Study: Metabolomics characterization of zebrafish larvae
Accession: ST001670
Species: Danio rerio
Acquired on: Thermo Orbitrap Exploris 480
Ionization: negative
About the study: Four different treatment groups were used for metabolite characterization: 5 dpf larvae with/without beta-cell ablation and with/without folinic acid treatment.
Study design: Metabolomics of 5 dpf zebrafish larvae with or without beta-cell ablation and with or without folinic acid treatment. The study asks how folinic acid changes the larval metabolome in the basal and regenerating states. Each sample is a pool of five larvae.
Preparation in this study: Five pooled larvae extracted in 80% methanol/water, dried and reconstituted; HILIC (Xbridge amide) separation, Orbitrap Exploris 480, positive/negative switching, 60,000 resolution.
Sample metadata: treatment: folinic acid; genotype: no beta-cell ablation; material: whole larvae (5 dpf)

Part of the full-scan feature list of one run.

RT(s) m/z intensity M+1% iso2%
438 412.112 1.5e5 - -
438 174.099 1.3e5 - -
438 244.130 1.2e5 - -
438 380.023 1.2e5 - -
438 295.094 1.1e5 - -
438 251.974 1.0e5 - -
438 123.902 6.2e4 - -
438 116.983 5.8e4 - -
438 297.086 3.5e5 - -
439 184.986 5.3e5 - -
439 316.091 3.5e5 - -
439 673.269 3.3e5 - -
439 491.055 3.2e5 - -
439 272.089 2.9e5 - -
439 509.065 2.9e5 - -
439 133.046 2.5e5 - -
439 186.992 2.3e5 - -
439 320.092 2.2e5 - -
439 268.974 2.1e5 - -
439 284.110 2.0e5 - -
439 255.233 1.8e5 - -
439 301.144 1.7e5 - -
439 490.096 1.7e5 - -
439 168.982 1.1e5 - -
439 412.040 1.1e5 - -
439 211.039 1.0e5 - -
439 209.030 9.9e4 - -
440 326.989 4.0e5 - -
440 367.954 3.3e5 - -
440 332.006 2.7e5 - -
440 215.033 1.7e5 - -
440 236.903 4.9e5 - -
440 336.131 4.9e5 - -
440 289.995 4.1e5 - -
440 176.944 3.5e5 - -
440 285.069 3.4e5 - -
440 284.042 3.4e5 - -
440 285.973 3.4e5 - -
440 382.140 3.3e5 - -
440 147.043 2.7e5 - -
440 324.094 2.6e5 - -
440 730.077 2.4e5 - -
440 285.058 2.3e5 - -
440 185.028 2.1e5 - -
440 238.964 2.0e5 - -
440 178.973 1.8e5 - -
440 523.999 1.7e5 - -
440 233.025 1.7e5 - -
440 203.050 1.7e5 - -
440 267.953 1.5e5 - -
440 357.081 1.4e5 - -
440 221.053 1.4e5 - -
440 828.053 1.4e5 - -
440 80.963 8.5e4 - -
441 103.015 2.3e5 - -
441 93.021 1.3e5 - -
442 282.050 5.6e5 - -
442 211.026 4.4e5 - -
442 120.981 4.4e5 - -
442 418.041 4.1e5 - -
442 74.024 3.9e5 - -
442 154.064 3.8e5 - -
442 149.055 3.4e5 - -
442 167.066 3.4e5 - -
442 98.964 3.0e5 - -
442 123.048 2.8e5 - -
442 714.995 2.6e5 - -
442 294.928 2.6e5 - -
442 176.926 2.4e5 - -
442 130.062 2.4e5 - -
442 176.928 2.3e5 - -
442 390.092 2.2e5 - -
442 396.112 1.9e5 - -
442 149.046 1.8e5 - -
442 87.009 1.7e5 - -
442 231.082 5.4e5 - -
442 161.046 5.4e5 - -
442 71.014 5.0e5 - -
442 245.097 4.5e5 - -
442 105.038 4.0e5 - -
442 118.041 4.0e5 - -
442 196.933 3.7e5 - -
442 143.035 3.4e5 - -
442 184.073 2.9e5 - -
442 131.035 1.4e5 - -
443 93.009 4.3e5 - -
443 709.125 3.4e5 - -
443 397.103 2.4e5 - -
443 610.144 2.3e5 - -
443 196.923 2.1e5 - -
443 429.163 2.0e5 - -
444 619.214 5.1e5 - -
444 498.089 4.2e5 - -
444 75.535 4.2e5 - -
444 197.102 4.0e5 - -
444 596.067 3.8e5 - -
444 621.721 3.2e5 - -
444 807.101 3.0e5 - -
444 402.099 2.9e5 - -
444 286.129 2.7e5 - -
